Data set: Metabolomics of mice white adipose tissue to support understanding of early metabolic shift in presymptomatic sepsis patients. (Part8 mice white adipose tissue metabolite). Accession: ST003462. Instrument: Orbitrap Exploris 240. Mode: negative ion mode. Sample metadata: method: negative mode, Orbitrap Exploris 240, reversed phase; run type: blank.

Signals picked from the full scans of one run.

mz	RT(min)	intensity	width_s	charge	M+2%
178.961	13.46	2.6e4	4	-	-
102.933	13.47	8.1e4	3	-	-
191.932	13.47	5.1e4	35	-	-
535.807	13.47	4.6e4	11	-	-
450.843	13.47	3.8e4	10	-	-
224.908	13.47	3.4e4	4	-	-
328.891	13.47	3.3e4	8	-	-
156.895	13.47	3.3e4	5	-	-
455.786	13.47	3.0e4	3	-	-
159.887	13.49	4.4e4	50	-	-
202.929	13.49	4.0e4	60	-	-
561.865	13.49	3.8e4	5	-	-
606.789	13.49	3.1e4	7	-	-
237.959	13.49	2.8e4	7	-	-
557.814	13.49	2.6e4	5	-	-
496.790	13.50	4.9e4	98	-	-
306.925	13.50	3.5e4	11	-	-
624.707	13.50	3.5e4	14	-	-
348.839	13.50	3.5e4	5	-	-
300.953	13.50	3.2e4	5	-	-
318.891	13.50	2.9e4	6	-	-
337.876	13.50	2.8e4	11	-	-
102.934	13.51	8.1e4	4	-	-
285.853	13.51	5.0e4	43	-	-
418.846	13.51	4.4e4	17	-	-
778.711	13.51	4.3e4	33	-	-
260.902	13.51	3.8e4	24	-	-
182.902	13.51	3.7e4	66	-	-
142.929	13.51	3.5e4	8	-	-
230.905	13.51	3.4e4	6	-	-
237.873	13.52	3.6e4	13	-	-
517.779	13.52	3.5e4	14	-	-
118.993	13.52	3.4e4	10	-	-
147.939	13.52	3.2e4	15	-	-
659.751	13.52	3.1e4	5	-	-
251.915	13.53	4.8e4	120	-	-
535.807	13.53	3.0e4	5	-	-
488.778	13.54	3.8e4	10	-	-
597.790	13.54	3.4e4	36	-	-
660.710	13.54	3.2e4	5	-	-
